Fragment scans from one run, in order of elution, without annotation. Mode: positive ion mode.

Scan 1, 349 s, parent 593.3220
- 124.074 = 7
- 180.099 = 100
- 181.102 = 12
- 303.165 = 51
- 304.168 = 10
- 343.159 = 12
- 344.166 = 9
- 468.240 = 8

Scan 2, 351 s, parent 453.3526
- 159.115 = 10
- 199.146 = 19
- 213.162 = 15
- 225.162 = 10
- 265.192 = 11
- 281.224 = 37
- 282.228 = 10
- 307.239 = 58
- 308.242 = 17
- 325.250 = 100
- 326.253 = 25
- 343.259 = 20
- 363.300 = 10
- 381.312 = 12

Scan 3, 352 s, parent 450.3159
- 159.115 = 10
- 161.130 = 10
- 199.147 = 23
- 213.161 = 16
- 225.162 = 14
- 265.191 = 14
- 281.224 = 42
- 307.239 = 60
- 325.249 = 100
- 326.253 = 11
- 339.264 = 11
- 343.259 = 16
- 363.300 = 10
- 414.295 = 16

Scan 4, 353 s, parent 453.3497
- 145.099 = 10
- 159.113 = 11
- 199.145 = 26
- 213.161 = 18
- 225.160 = 15
- 253.190 = 10
- 265.190 = 14
- 281.222 = 48
- 282.225 = 14
- 307.237 = 64
- 308.240 = 16
- 325.247 = 100
- 326.251 = 26
- 343.258 = 14

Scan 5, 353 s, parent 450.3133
- 159.114 = 16
- 173.131 = 12
- 199.145 = 24
- 213.160 = 14
- 225.161 = 13
- 265.192 = 16
- 281.222 = 51
- 307.237 = 69
- 325.247 = 100
- 326.251 = 17
- 343.257 = 17
- 363.300 = 14
- 381.309 = 12
- 414.294 = 15

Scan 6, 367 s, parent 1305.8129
- 309.259 = 7
- 337.256 = 4
- 355.266 = 20
- 356.269 = 4
- 357.280 = 7
- 373.277 = 61
- 374.280 = 16
- 391.287 = 100
- 392.291 = 25
- 393.294 = 4

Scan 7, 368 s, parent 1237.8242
- 309.262 = 8
- 337.255 = 6
- 355.266 = 21
- 356.268 = 6
- 373.277 = 68
- 374.281 = 16
- 391.287 = 100
- 392.292 = 27

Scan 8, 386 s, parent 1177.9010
- 339.273 = 15
- 357.284 = 100
- 358.287 = 61
- 359.290 = 8
- 375.294 = 41
- 376.298 = 11
- 393.305 = 5
- 767.592 = 7
- 785.603 = 28
- 786.606 = 18
- 787.610 = 5

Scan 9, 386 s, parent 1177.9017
- 339.273 = 16
- 340.277 = 4
- 357.284 = 100
- 358.287 = 63
- 359.290 = 8
- 375.294 = 40
- 376.298 = 11
- 393.305 = 4
- 767.592 = 6
- 785.603 = 28
- 786.606 = 17
- 787.610 = 4

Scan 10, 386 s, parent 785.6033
- 195.141 = 4
- 215.183 = 4
- 339.273 = 13
- 357.285 = 100
- 358.287 = 43
- 359.290 = 5
- 375.294 = 4

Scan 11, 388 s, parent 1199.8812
- 413.272 = 21
- 414.275 = 5
- 415.287 = 100
- 416.291 = 25
- 417.294 = 4
- 433.299 = 14
- 807.584 = 17
- 808.588 = 10

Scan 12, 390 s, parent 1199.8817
- 413.271 = 13
- 415.287 = 100
- 416.291 = 27
- 417.294 = 4
- 433.298 = 14
- 807.584 = 18
- 808.587 = 9

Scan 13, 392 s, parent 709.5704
- 149.062 = 100
- 150.065 = 10
- 263.241 = 7
- 281.250 = 13
- 299.263 = 6
- 357.284 = 25
- 358.287 = 8

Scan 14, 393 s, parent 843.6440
- 357.284 = 11
- 358.288 = 4
- 397.316 = 100
- 398.320 = 30
- 399.323 = 4
- 413.311 = 5
- 415.326 = 52
- 416.330 = 16

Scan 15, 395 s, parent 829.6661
- 123.042 = 20
- 357.283 = 100
- 358.285 = 24
- 365.324 = 66
- 366.329 = 22
- 383.336 = 71
- 384.339 = 25
- 399.331 = 23
- 401.348 = 53
- 416.322 = 50
- 417.334 = 20
- 437.268 = 24
- 440.283 = 20
- 757.527 = 23

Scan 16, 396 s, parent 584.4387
- 126.057 = 19
- 144.067 = 100
- 145.071 = 5
- 337.108 = 17
- 564.380 = 4

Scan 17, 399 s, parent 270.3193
- 102.130 = 2
- 119.088 = 2
- 121.102 = 2
- 123.084 = 2
- 123.120 = 1
- 151.079 = 1
- 184.210 = 4
- 186.225 = 29
- 187.228 = 4
- 191.110 = 2
- 270.319 = 100

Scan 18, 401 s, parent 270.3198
- 102.129 = 3
- 111.083 = 2
- 123.082 = 2
- 184.208 = 2
- 186.225 = 34
- 187.227 = 4
- 270.319 = 100

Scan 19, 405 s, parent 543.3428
- 120.084 = 9
- 123.044 = 15
- 123.082 = 9
- 137.098 = 7
- 149.100 = 8
- 165.094 = 100
- 166.092 = 25
- 181.086 = 10
- 184.076 = 7
- 237.115 = 8
- 245.052 = 48
- 339.273 = 7
- 504.351 = 8
- 505.363 = 7

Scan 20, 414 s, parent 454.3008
- 95.089 = 8
- 97.066 = 8
- 123.043 = 9
- 123.083 = 12
- 155.011 = 9
- 165.095 = 9
- 177.094 = 7
- 179.108 = 8
- 209.083 = 14
- 237.111 = 9
- 267.126 = 9
- 282.284 = 14
- 313.281 = 100
- 314.281 = 19

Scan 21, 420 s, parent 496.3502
- 86.099 = 6
- 104.109 = 25
- 125.002 = 8
- 165.094 = 13
- 184.077 = 100
- 185.081 = 7
- 478.340 = 4
- 496.349 = 13

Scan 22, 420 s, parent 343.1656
- 95.088 = 4
- 105.036 = 100
- 106.040 = 5
- 121.102 = 4
- 123.043 = 6
- 123.084 = 11
- 137.099 = 7
- 139.011 = 4
- 163.079 = 77
- 164.082 = 7
- 181.088 = 5
- 183.064 = 5
- 209.084 = 6

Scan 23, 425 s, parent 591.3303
- 180.106 = 39
- 181.110 = 5
- 299.146 = 9
- 301.162 = 100
- 302.164 = 19
- 303.176 = 18
- 304.179 = 4
- 365.144 = 4
- 466.244 = 13
- 467.250 = 5

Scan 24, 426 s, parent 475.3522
- 95.088 = 7
- 107.087 = 7
- 109.104 = 12
- 121.103 = 7
- 123.044 = 9
- 123.084 = 9
- 123.119 = 10
- 137.099 = 6
- 165.094 = 100
- 166.097 = 11
- 179.072 = 7
- 191.110 = 14
- 197.083 = 12
- 205.126 = 16

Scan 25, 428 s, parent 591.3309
- 180.106 = 32
- 181.108 = 4
- 299.146 = 4
- 301.162 = 100
- 302.165 = 20
- 303.176 = 19
- 365.145 = 12
- 466.244 = 11

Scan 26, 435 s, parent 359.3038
- 81.072 = 14
- 93.072 = 12
- 95.088 = 17
- 105.036 = 100
- 107.089 = 16
- 109.104 = 15
- 121.104 = 29
- 133.104 = 13
- 135.120 = 44
- 147.120 = 12
- 149.136 = 33
- 163.079 = 75
- 163.152 = 20
- 359.305 = 15

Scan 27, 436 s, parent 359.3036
- 81.072 = 12
- 95.089 = 22
- 105.036 = 100
- 107.088 = 23
- 109.104 = 20
- 121.105 = 27
- 133.104 = 10
- 135.121 = 40
- 147.120 = 10
- 149.136 = 28
- 163.080 = 75
- 163.152 = 15
- 195.144 = 9
- 359.306 = 11

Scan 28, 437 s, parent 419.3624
- 95.088 = 35
- 105.073 = 33
- 109.105 = 62
- 121.104 = 44
- 135.120 = 40
- 145.105 = 34
- 147.121 = 49
- 159.121 = 50
- 161.136 = 33
- 187.153 = 31
- 199.153 = 36
- 213.170 = 39
- 241.202 = 30
- 383.338 = 100

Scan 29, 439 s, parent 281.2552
- 81.073 = 7
- 83.088 = 9
- 91.056 = 6
- 95.089 = 7
- 105.073 = 6
- 107.088 = 6
- 109.104 = 10
- 119.091 = 7
- 121.031 = 6
- 123.084 = 11
- 133.108 = 5
- 149.027 = 100
- 150.032 = 8
- 279.128 = 5

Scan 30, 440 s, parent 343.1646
- 105.037 = 100
- 106.040 = 4
- 163.080 = 71
- 164.082 = 6
- 323.285 = 4
- 341.275 = 20

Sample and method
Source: Homo sapiens
Mass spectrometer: maXis
Run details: material: feces (swab extract); extract: 90% ethanol, resuspended in 50% methanol; method: C18 RP-UHPLC, positive ESI, Bruker maXis Impact HD
Dataset: feeding study
